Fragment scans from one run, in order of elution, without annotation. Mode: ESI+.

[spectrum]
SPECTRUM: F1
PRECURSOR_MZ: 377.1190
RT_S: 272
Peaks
{130.0886, 32}
{133.0979, 27}
{143.0647, 34}
{149.0103, 41}
{151.0313, 31}
{154.8961, 42}
{158.0781, 32}
{165.0126, 42}
{165.8414, 27}
{166.1568, 38}
{167.0820, 62}
{175.0840, 31}
{177.0199, 37}
{181.0894, 26}
{184.0783, 66}
{185.0834, 34}
{192.0528, 26}
{192.1659, 31}
{212.0726, 31}
{213.0752, 34}
{218.0592, 30}
{220.0511, 89}
{220.0776, 39}
{221.0535, 100}
{222.0445, 45}
{248.0455, 54}
{250.1352, 31}
{260.0468, 33}
{267.7876, 27}
{270.8318, 36}
{292.9264, 36}
{294.0744, 43}
{295.1106, 29}
{297.0834, 31}
{297.8489, 38}
{298.1925, 29}

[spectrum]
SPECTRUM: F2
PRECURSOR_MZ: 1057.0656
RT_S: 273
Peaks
{99.0115, 5}
{107.9673, 52}
{127.8531, 5}
{136.0859, 53}
{194.9794, 5}
{216.9320, 43}
{275.1662, 48}
{369.2030, 47}
{370.7190, 10}
{373.0489, 44}
{507.0965, 28}
{521.1726, 21}
{521.9090, 32}
{563.4462, 35}
{566.9669, 29}
{569.1158, 42}
{652.6485, 15}
{663.4370, 33}
{685.1439, 48}
{699.9831, 30}
{738.8176, 32}
{795.4411, 36}
{813.8411, 39}
{871.6368, 30}
{886.0341, 50}
{894.3123, 23}
{927.8163, 32}
{943.9814, 100}
{944.4537, 10}
{944.9863, 34}
{972.1678, 5}
{982.5469, 21}
{989.2403, 25}
{996.0632, 27}
{1039.9048, 36}

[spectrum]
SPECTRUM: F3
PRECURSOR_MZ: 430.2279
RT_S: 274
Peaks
{142.1615, 41}
{143.0100, 47}
{155.0796, 25}
{156.0925, 44}
{156.1721, 40}
{156.1895, 32}
{168.0042, 44}
{168.0919, 37}
{172.9862, 44}
{184.2097, 100}
{185.2108, 37}
{188.0229, 38}
{191.0309, 38}
{198.9967, 52}
{200.2044, 37}
{203.0320, 45}
{205.0392, 33}
{208.9855, 35}
{219.1776, 40}
{229.0248, 30}
{229.1000, 41}
{231.0199, 37}
{232.0255, 35}
{247.0349, 42}
{260.1368, 38}
{274.1076, 36}
{276.0917, 38}
{300.2344, 46}
{304.9535, 35}
{349.3866, 35}
{369.1650, 28}
{395.2362, 39}
{398.1658, 27}
{400.1855, 29}
{402.1873, 32}
{408.9615, 40}

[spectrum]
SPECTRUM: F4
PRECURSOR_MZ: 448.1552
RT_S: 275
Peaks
{165.0139, 10}
{165.0810, 11}
{168.0609, 10}
{176.0348, 35}
{177.0279, 12}
{181.0877, 13}
{196.0742, 22}
{204.0537, 10}
{208.0596, 100}
{209.0736, 12}
{220.0533, 10}
{224.0671, 15}
{225.0790, 12}
{226.0793, 12}
{230.0399, 34}
{232.0497, 20}
{233.0541, 19}
{240.0976, 11}
{246.0440, 11}
{260.0460, 30}
{262.0459, 10}
{288.0374, 12}
{289.0457, 10}
{304.0684, 15}
{315.0983, 10}
{334.0807, 45}
{335.0913, 13}
{336.0817, 18}
{337.0805, 10}
{344.0903, 13}
{389.1233, 48}
{391.1225, 14}
{391.1531, 10}
{416.1370, 20}
{417.1398, 13}
{418.1294, 11}

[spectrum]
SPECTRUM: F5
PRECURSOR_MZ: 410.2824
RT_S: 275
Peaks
{81.8879, 21}
{86.0941, 18}
{95.0318, 28}
{95.9187, 15}
{135.0038, 15}
{137.0560, 17}
{150.0887, 18}
{153.0931, 16}
{166.0643, 15}
{168.0829, 60}
{176.0494, 16}
{181.0547, 16}
{184.2019, 36}
{186.2171, 21}
{195.1018, 20}
{197.0276, 28}
{201.0346, 19}
{204.9110, 19}
{209.0790, 55}
{210.0168, 16}
{210.0832, 19}
{250.1794, 20}
{285.0295, 17}
{318.8516, 19}
{339.2229, 22}
{352.2347, 20}
{352.2721, 19}
{353.2576, 20}
{359.2500, 16}
{361.1133, 17}
{362.2224, 16}
{363.7810, 16}
{366.1918, 18}
{379.1129, 18}
{380.2299, 17}
{410.2827, 100}

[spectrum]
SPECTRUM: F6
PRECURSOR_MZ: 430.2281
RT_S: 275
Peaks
{86.0959, 50}
{101.0060, 38}
{113.0113, 42}
{118.0558, 57}
{123.1066, 49}
{152.0507, 60}
{156.0030, 40}
{167.0586, 42}
{171.1637, 42}
{172.0253, 49}
{174.9867, 46}
{182.1813, 51}
{182.7943, 38}
{184.2046, 100}
{185.9971, 45}
{188.0219, 76}
{191.0144, 51}
{192.9559, 44}
{198.9770, 39}
{205.0592, 38}
{207.9652, 51}
{219.1717, 40}
{229.0231, 99}
{230.0318, 38}
{232.0437, 55}
{247.0285, 40}
{297.0561, 40}
{330.0803, 46}
{331.2820, 51}
{332.8743, 41}
{334.2192, 58}
{343.0831, 38}
{400.1792, 40}
{401.1939, 38}
{410.2343, 46}
{413.1987, 40}

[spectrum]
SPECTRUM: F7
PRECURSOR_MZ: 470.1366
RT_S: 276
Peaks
{145.1051, 30}
{166.1825, 19}
{184.0721, 33}
{202.1056, 25}
{207.0391, 25}
{239.1204, 30}
{240.1387, 18}
{245.1645, 22}
{251.1311, 17}
{251.1816, 23}
{254.9018, 17}
{256.9077, 18}
{285.0698, 22}
{291.0830, 20}
{294.0893, 22}
{296.8263, 27}
{301.1248, 22}
{304.1129, 38}
{309.1422, 26}
{331.1254, 26}
{336.1506, 25}
{343.0978, 24}
{344.8661, 19}
{371.0833, 19}
{375.0585, 24}
{406.0604, 18}
{415.1065, 21}
{419.0413, 25}
{429.2769, 18}
{443.1311, 63}
{443.2701, 26}
{444.1353, 49}
{444.8471, 25}
{445.1311, 100}
{446.1460, 18}
{462.0073, 20}

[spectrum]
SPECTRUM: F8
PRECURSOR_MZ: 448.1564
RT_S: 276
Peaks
{124.0381, 9}
{140.0683, 11}
{148.0383, 18}
{165.0113, 12}
{176.0321, 47}
{177.0355, 15}
{181.0895, 12}
{196.0740, 31}
{197.0777, 16}
{206.0480, 11}
{208.0590, 100}
{209.0756, 11}
{210.0865, 14}
{224.0705, 13}
{232.0513, 33}
{233.0594, 12}
{234.0515, 13}
{235.0555, 11}
{244.0505, 14}
{257.0857, 10}
{258.0301, 19}
{260.0440, 41}
{261.0412, 13}
{262.0430, 12}
{270.0332, 9}
{274.0728, 10}
{288.0399, 28}
{294.0891, 11}
{304.0723, 18}
{306.0565, 15}
{334.0810, 50}
{335.0854, 15}
{389.1264, 34}
{391.1174, 20}
{416.1352, 17}
{418.1322, 11}

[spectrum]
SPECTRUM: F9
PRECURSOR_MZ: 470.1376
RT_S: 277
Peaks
{118.8877, 14}
{129.8436, 20}
{165.8978, 23}
{184.1694, 18}
{202.1085, 16}
{203.0178, 21}
{208.0628, 20}
{230.0499, 14}
{234.9300, 18}
{243.1464, 21}
{249.1416, 22}
{263.0889, 16}
{266.1681, 20}
{286.0318, 16}
{286.9953, 19}
{289.0897, 14}
{309.1393, 18}
{310.3507, 21}
{318.8694, 23}
{331.1306, 17}
{332.0758, 16}
{336.9868, 19}
{353.0533, 19}
{353.8765, 15}
{371.1140, 17}
{397.0867, 18}
{399.1235, 37}
{403.2577, 16}
{415.1123, 16}
{422.8186, 17}
{425.3394, 19}
{443.1313, 100}
{444.1338, 28}
{445.1290, 25}
{446.1201, 16}
{447.9676, 14}

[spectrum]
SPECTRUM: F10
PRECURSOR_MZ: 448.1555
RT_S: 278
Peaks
{90.0087, 27}
{124.0338, 26}
{140.0786, 24}
{152.0214, 26}
{153.0564, 26}
{156.0678, 26}
{176.0892, 25}
{178.0253, 25}
{180.0814, 32}
{184.1723, 25}
{194.0914, 25}
{197.0760, 24}
{204.0545, 27}
{206.0411, 26}
{208.0580, 100}
{225.1229, 24}
{233.0494, 26}
{233.1459, 31}
{234.0393, 45}
{240.8304, 26}
{241.1147, 30}
{244.0504, 29}
{246.0445, 25}
{246.9977, 25}
{249.0948, 24}
{251.1030, 28}
{282.0203, 25}
{297.0645, 24}
{307.0952, 23}
{330.0807, 28}
{330.1060, 25}
{334.0922, 41}
{344.0833, 25}
{377.9711, 23}
{389.1248, 31}
{418.1255, 23}

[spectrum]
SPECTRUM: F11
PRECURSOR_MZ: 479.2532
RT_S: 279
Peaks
{53.9137, 7}
{117.9803, 7}
{144.0044, 7}
{156.9792, 7}
{168.8257, 8}
{185.1081, 5}
{201.0857, 4}
{241.1332, 8}
{246.8256, 4}
{247.1071, 9}
{249.8934, 7}
{249.9909, 9}
{250.1764, 100}
{251.0494, 7}
{251.1232, 16}
{251.1762, 24}
{251.2229, 3}
{252.1262, 7}
{252.1895, 8}
{252.8567, 6}
{255.1978, 10}
{257.8916, 7}
{268.1074, 5}
{283.0139, 8}
{300.9111, 9}
{337.8867, 9}
{360.8075, 4}
{367.2367, 7}
{401.2622, 4}
{419.2252, 6}
{476.3338, 7}

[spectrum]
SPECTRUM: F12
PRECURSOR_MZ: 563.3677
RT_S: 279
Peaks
{131.9754, 3}
{140.9586, 2}
{155.0723, 2}
{213.1090, 2}
{250.1635, 2}
{250.1868, 2}
{285.8033, 2}
{303.0936, 2}
{303.6934, 2}
{306.7570, 2}
{310.9791, 2}
{325.1990, 2}
{327.9362, 2}
{331.8804, 2}
{335.2138, 2}
{339.9532, 2}
{395.9848, 2}
{396.3532, 2}
{398.2258, 2}
{416.1539, 2}
{426.6750, 2}
{428.8981, 2}
{438.7730, 2}
{466.9452, 2}
{481.0150, 2}
{490.6006, 2}
{503.1161, 2}
{510.8694, 2}
{518.4553, 2}
{523.3569, 2}
{524.1266, 2}
{541.5067, 3}
{554.1594, 3}
{558.2292, 2}
{559.4149, 2}
{563.3752, 100}

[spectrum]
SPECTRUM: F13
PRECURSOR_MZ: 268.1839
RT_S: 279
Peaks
{56.0493, 24}
{74.0740, 26}
{95.8818, 14}
{103.0528, 22}
{114.0932, 15}
{114.9729, 18}
{117.0611, 21}
{129.0648, 18}
{130.9484, 17}
{132.0777, 24}
{133.0293, 16}
{133.0821, 20}
{142.0667, 11}
{144.0880, 30}
{150.9631, 17}
{158.0964, 36}
{169.0896, 15}
{170.1005, 20}
{170.9609, 19}
{171.0285, 23}
{171.0858, 13}
{172.0974, 20}
{179.8144, 13}
{181.9962, 15}
{182.0883, 17}
{183.0908, 65}
{184.0994, 20}
{196.1070, 15}
{197.1067, 100}
{198.1289, 24}
{216.9470, 20}
{224.0848, 15}
{228.1642, 15}
{228.9617, 16}
{239.1499, 11}
{239.9231, 23}

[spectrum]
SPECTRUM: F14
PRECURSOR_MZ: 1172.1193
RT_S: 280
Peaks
{130.1729, 22}
{226.2501, 54}
{250.1745, 57}
{251.0904, 44}
{251.1243, 61}
{252.1291, 100}
{253.0845, 39}
{253.1320, 56}
{330.2434, 32}
{413.2153, 48}
{417.0070, 33}
{492.9753, 35}
{532.7881, 24}
{536.9448, 34}
{550.7303, 32}
{624.7039, 27}
{624.9576, 31}
{638.1175, 41}
{641.2084, 55}
{661.8447, 47}
{714.6897, 34}
{728.4096, 34}
{754.2198, 37}
{755.1931, 37}
{756.1998, 41}
{774.7411, 36}
{789.1564, 36}
{803.7441, 33}
{883.8389, 26}
{903.0851, 23}
{932.2186, 28}
{944.0120, 27}
{1025.6360, 28}
{1039.2969, 33}
{1118.0692, 37}
{1132.3572, 27}

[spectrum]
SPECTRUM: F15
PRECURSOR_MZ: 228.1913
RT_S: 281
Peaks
{49.0605, 21}
{95.0862, 17}
{105.0628, 8}
{111.0752, 15}
{119.1027, 14}
{121.0942, 11}
{125.1668, 8}
{128.9630, 9}
{131.0691, 12}
{131.0850, 18}
{133.0981, 12}
{138.9592, 13}
{141.0679, 18}
{143.0695, 15}
{151.1538, 15}
{153.0119, 13}
{153.9563, 13}
{155.9161, 15}
{156.0824, 26}
{158.0930, 12}
{170.0959, 29}
{171.1049, 100}
{171.1482, 9}
{172.0764, 13}
{172.1022, 15}
{173.0726, 9}
{174.9710, 4}
{176.7818, 14}
{184.1127, 25}
{184.9726, 7}
{185.1213, 16}
{195.0074, 23}
{196.8769, 13}
{198.1469, 17}

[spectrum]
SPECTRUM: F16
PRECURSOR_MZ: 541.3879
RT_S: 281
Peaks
{118.0948, 45}
{168.9756, 30}
{212.9433, 30}
{217.7920, 41}
{274.1374, 35}
{275.9529, 26}
{277.1743, 28}
{280.1080, 58}
{289.8891, 24}
{306.9799, 24}
{309.9023, 33}
{315.1804, 28}
{315.8521, 32}
{319.1291, 34}
{321.9336, 35}
{323.1024, 57}
{324.2053, 30}
{327.9648, 43}
{343.0759, 34}
{359.2475, 49}
{367.8660, 22}
{382.8466, 36}
{395.4817, 41}
{407.0358, 39}
{412.1355, 40}
{413.8991, 40}
{419.4735, 29}
{424.9826, 36}
{430.8043, 31}
{435.8176, 29}
{451.4923, 32}
{452.4783, 55}
{453.4780, 42}
{460.8403, 33}
{509.8888, 79}
{539.3917, 100}

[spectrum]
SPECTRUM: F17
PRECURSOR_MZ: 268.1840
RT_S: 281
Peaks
{123.1177, 98}
{128.0154, 84}
{138.9617, 37}
{143.0672, 75}
{144.0880, 100}
{145.0812, 71}
{154.9632, 94}
{156.9691, 59}
{156.9866, 31}
{166.0620, 84}
{168.0790, 57}
{170.0797, 51}
{183.1068, 67}
{194.0857, 73}
{197.1030, 71}
{199.0192, 55}
{199.1231, 88}
{206.9906, 88}
{211.1145, 65}
{213.1379, 84}
{226.0554, 20}
{232.8662, 84}
{235.1376, 92}

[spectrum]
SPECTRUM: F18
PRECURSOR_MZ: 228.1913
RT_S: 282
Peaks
{49.0563, 23}
{69.0967, 16}
{87.0517, 20}
{92.0559, 22}
{93.0631, 17}
{95.0835, 35}
{109.1012, 38}
{119.0854, 16}
{120.9541, 31}
{121.0965, 19}
{123.0802, 23}
{129.0535, 19}
{130.0684, 25}
{131.9159, 21}
{133.1028, 38}
{140.0456, 17}
{141.0555, 20}
{143.9447, 17}
{143.9973, 19}
{150.0645, 19}
{152.1736, 17}
{154.0577, 27}
{156.0761, 42}
{165.1196, 23}
{167.9218, 19}
{169.0979, 17}
{170.0944, 39}
{171.1031, 100}
{172.1079, 33}
{184.1145, 63}
{185.1081, 21}
{187.0984, 18}
{196.1062, 42}
{211.1262, 16}
{226.2591, 28}

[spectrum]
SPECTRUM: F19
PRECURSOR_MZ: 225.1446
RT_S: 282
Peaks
{91.0503, 41}
{93.0708, 24}
{97.0606, 46}
{108.0550, 45}
{109.0594, 48}
{109.0978, 26}
{111.0824, 27}
{119.0852, 38}
{121.0671, 25}
{121.1009, 37}
{126.0346, 28}
{128.0830, 27}
{131.0861, 47}
{134.1151, 24}
{136.0003, 24}
{140.0409, 24}
{147.1114, 25}
{149.0943, 58}
{149.9158, 25}
{151.1595, 25}
{152.0779, 30}
{154.0584, 39}
{157.0914, 23}
{167.9398, 23}
{168.0781, 46}
{170.1051, 27}
{171.1051, 95}
{177.0932, 62}
{178.0928, 36}
{181.1219, 25}
{182.0907, 24}
{183.0961, 24}
{195.0999, 100}
{196.1198, 47}
{205.7755, 29}
{210.1229, 53}

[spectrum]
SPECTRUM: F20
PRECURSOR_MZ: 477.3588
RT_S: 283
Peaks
{108.0275, 15}
{121.9984, 11}
{139.0416, 9}
{164.8742, 20}
{176.8163, 7}
{189.8802, 15}
{202.1087, 12}
{203.9209, 13}
{216.0479, 13}
{217.0145, 14}
{247.1326, 23}
{249.1073, 17}
{249.1356, 14}
{250.1745, 100}
{251.1283, 16}
{251.1782, 60}
{252.1468, 15}
{252.8787, 7}
{255.0801, 18}
{256.2003, 4}
{284.1535, 19}
{295.0633, 15}
{296.1926, 15}
{315.8134, 18}
{316.1071, 7}
{320.6672, 12}
{329.0184, 18}
{334.7256, 4}
{342.9655, 17}
{343.8581, 18}
{361.2840, 14}
{364.0852, 12}
{394.0859, 17}
{429.2733, 7}
{452.7665, 10}
{475.3004, 10}

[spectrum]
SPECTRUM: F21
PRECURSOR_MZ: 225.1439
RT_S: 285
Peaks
{89.8972, 45}
{101.9484, 73}
{105.0668, 44}
{106.0792, 28}
{111.0751, 36}
{115.0411, 32}
{116.0574, 28}
{116.9296, 45}
{118.0406, 21}
{121.0284, 29}
{121.0591, 29}
{121.0941, 30}
{122.1016, 34}
{134.9368, 26}
{137.0583, 28}
{137.0932, 26}
{138.9663, 49}
{141.0152, 41}
{145.9430, 55}
{146.1403, 31}
{147.1140, 22}
{149.0857, 35}
{150.0643, 38}
{152.0752, 29}
{154.0649, 30}
{156.9715, 60}
{163.9603, 26}
{165.9440, 29}
{167.9603, 31}
{168.0732, 28}
{177.0809, 33}
{185.1133, 31}
{195.1185, 44}
{209.1092, 34}
{210.1322, 100}
{225.1464, 81}

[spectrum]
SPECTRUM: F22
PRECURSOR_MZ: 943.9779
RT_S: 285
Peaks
{185.0862, 71}
{248.2627, 65}
{263.1793, 86}
{292.9299, 63}
{405.4369, 10}
{476.1377, 67}
{477.2111, 92}
{477.2458, 88}
{514.6637, 55}
{520.7368, 39}
{522.9920, 88}
{539.7150, 96}
{552.8897, 49}
{562.0583, 88}
{574.2224, 37}
{598.7220, 43}
{618.2625, 55}
{696.6014, 49}
{723.1797, 84}
{747.0153, 43}
{758.0939, 100}
{768.2994, 55}
{797.0871, 59}
{802.7390, 63}
{809.7243, 49}
{921.9633, 73}
{932.4970, 31}

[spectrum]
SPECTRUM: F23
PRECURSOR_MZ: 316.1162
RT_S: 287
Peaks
{98.9978, 29}
{118.0559, 39}
{119.0731, 42}
{120.0757, 24}
{126.0078, 29}
{140.9113, 55}
{141.0183, 84}
{143.0744, 40}
{145.0381, 48}
{154.0111, 28}
{154.0651, 48}
{170.9244, 30}
{176.9671, 32}
{180.0786, 26}
{185.1107, 40}
{197.0278, 37}
{197.0725, 35}
{197.0949, 60}
{210.1528, 50}
{213.8737, 24}
{218.1888, 35}
{219.1967, 32}
{219.2077, 38}
{220.9346, 29}
{228.1100, 49}
{242.1448, 29}
{243.1183, 29}
{245.1236, 23}
{257.1281, 37}
{260.0578, 100}
{274.1407, 36}
{299.1404, 36}
{300.1001, 37}
{305.1484, 26}
{314.2553, 79}
{316.1174, 43}

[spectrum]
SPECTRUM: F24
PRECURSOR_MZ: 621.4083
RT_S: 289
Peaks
{128.9425, 72}
{139.0344, 61}
{140.1420, 76}
{228.8259, 61}
{232.8995, 59}
{242.8761, 67}
{268.1364, 57}
{277.9933, 43}
{285.0900, 78}
{311.1577, 56}
{322.9019, 65}
{335.8004, 68}
{365.8187, 68}
{369.2644, 70}
{374.9121, 39}
{405.1665, 63}
{406.9192, 41}
{415.0295, 54}
{415.1592, 72}
{417.2220, 15}
{422.8595, 76}
{448.2709, 35}
{451.3568, 98}
{452.1182, 50}
{455.3064, 20}
{469.8567, 89}
{506.1963, 37}
{535.1423, 70}
{567.3653, 50}
{569.6005, 100}
{576.6909, 44}
{594.9244, 59}
{618.9655, 41}

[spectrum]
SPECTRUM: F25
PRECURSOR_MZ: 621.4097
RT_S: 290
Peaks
{134.9229, 6}
{174.9999, 6}
{210.1841, 5}
{221.1238, 7}
{221.1534, 4}
{260.2460, 4}
{271.1662, 4}
{323.2131, 6}
{371.2291, 6}
{381.1542, 4}
{384.2302, 5}
{412.9802, 5}
{418.8742, 7}
{434.0739, 4}
{439.1729, 7}
{457.3600, 4}
{483.4884, 6}
{500.8011, 7}
{523.5976, 6}
{529.2100, 6}
{545.3711, 7}
{555.9689, 7}
{561.9451, 5}
{563.3568, 3}
{564.3493, 7}
{565.9865, 3}
{585.4423, 3}
{589.3400, 5}
{592.1797, 8}
{598.2740, 3}
{601.1645, 6}
{616.4475, 3}
{617.3077, 3}
{621.4174, 100}

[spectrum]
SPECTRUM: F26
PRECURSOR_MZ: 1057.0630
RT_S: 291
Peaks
{115.0368, 22}
{136.0140, 15}
{136.0721, 20}
{248.1592, 14}
{443.0020, 9}
{447.8917, 12}
{468.7787, 12}
{505.0695, 10}
{516.7565, 17}
{547.9865, 23}
{610.8365, 20}
{643.3565, 9}
{647.9791, 13}
{654.3737, 16}
{659.6695, 13}
{684.6650, 9}
{696.6803, 14}
{704.6464, 18}
{711.6166, 13}
{724.6685, 18}
{767.8416, 23}
{768.6591, 13}
{769.9941, 12}
{800.9974, 11}
{820.5955, 10}
{840.0438, 11}
{850.8140, 13}
{897.9354, 14}
{916.5502, 16}
{943.9909, 100}
{944.1545, 16}
{944.3624, 19}
{944.9865, 21}
{951.2807, 8}
{972.0566, 16}
{1012.0264, 13}

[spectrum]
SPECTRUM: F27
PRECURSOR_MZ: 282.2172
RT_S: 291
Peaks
{96.9409, 30}
{117.8980, 19}
{126.0591, 36}
{126.9007, 33}
{130.0637, 26}
{160.0337, 40}
{164.8918, 29}
{165.8696, 20}
{167.0664, 24}
{169.0920, 38}
{178.1605, 17}
{181.0856, 25}
{182.0604, 10}
{182.1007, 33}
{185.1214, 35}
{196.1094, 93}
{197.1161, 99}
{198.1216, 57}
{202.1113, 17}
{202.1311, 36}
{210.1257, 41}
{210.1928, 10}
{211.1404, 23}
{211.2329, 4}
{221.0557, 4}
{226.0643, 27}
{246.9191, 34}
{264.1133, 28}
{282.2178, 100}

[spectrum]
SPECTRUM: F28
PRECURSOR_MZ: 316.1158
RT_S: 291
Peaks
{105.0444, 54}
{105.0750, 38}
{106.0689, 38}
{107.0552, 42}
{107.0696, 28}
{112.9923, 36}
{119.0896, 40}
{127.0061, 31}
{131.0827, 32}
{148.1079, 35}
{155.0622, 45}
{159.1134, 43}
{160.9919, 44}
{163.1152, 100}
{167.9577, 38}
{168.1460, 38}
{173.1302, 56}
{195.1074, 38}
{196.0817, 45}
{199.8933, 41}
{215.7991, 37}
{218.1916, 39}
{230.0650, 31}
{231.8982, 34}
{238.1288, 47}
{240.1294, 44}
{242.2035, 41}
{243.1461, 38}
{246.0473, 49}
{257.0481, 38}
{258.2302, 45}
{260.0555, 71}
{266.9903, 63}
{300.1447, 42}
{300.2240, 39}
{314.0893, 31}

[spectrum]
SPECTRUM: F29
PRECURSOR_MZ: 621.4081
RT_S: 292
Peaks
{107.9653, 72}
{163.0467, 83}
{177.0494, 89}
{203.0746, 91}
{206.0695, 89}
{232.7326, 70}
{240.0740, 75}
{242.0766, 100}
{251.0208, 74}
{293.2538, 87}
{301.2147, 60}
{310.8455, 64}
{316.1387, 85}
{320.9023, 62}
{331.1952, 66}
{333.0814, 70}
{337.1806, 85}
{342.8842, 81}
{349.3681, 62}
{351.9921, 64}
{368.8783, 70}
{380.0477, 66}
{396.3807, 74}
{407.6866, 81}
{413.4417, 89}
{420.0525, 83}
{447.1887, 60}
{454.9924, 81}
{518.1739, 62}
{540.0205, 79}
{583.1860, 70}
{597.3253, 64}
{603.4166, 64}
{614.4973, 64}
{618.8568, 66}
{619.4808, 64}

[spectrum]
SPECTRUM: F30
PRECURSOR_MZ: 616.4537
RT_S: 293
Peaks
{90.8585, 57}
{117.0803, 62}
{131.8587, 16}
{215.1301, 71}
{219.1777, 61}
{222.8974, 38}
{262.1504, 54}
{273.1627, 61}
{274.8628, 38}
{280.2146, 57}
{314.3011, 39}
{319.2037, 48}
{330.8946, 48}
{331.1046, 41}
{333.1577, 61}
{345.1324, 56}
{372.8571, 43}
{389.3112, 46}
{398.8334, 41}
{424.7856, 57}
{445.2462, 69}
{478.8170, 25}
{497.0313, 39}
{506.0935, 20}
{550.2395, 100}
{555.9785, 46}
{556.3258, 51}
{597.7438, 61}

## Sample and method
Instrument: maXis
Sample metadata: dose: 10 µM; extract: methanol; run type: standard
Dataset: NIH Pharmacologically Active Library
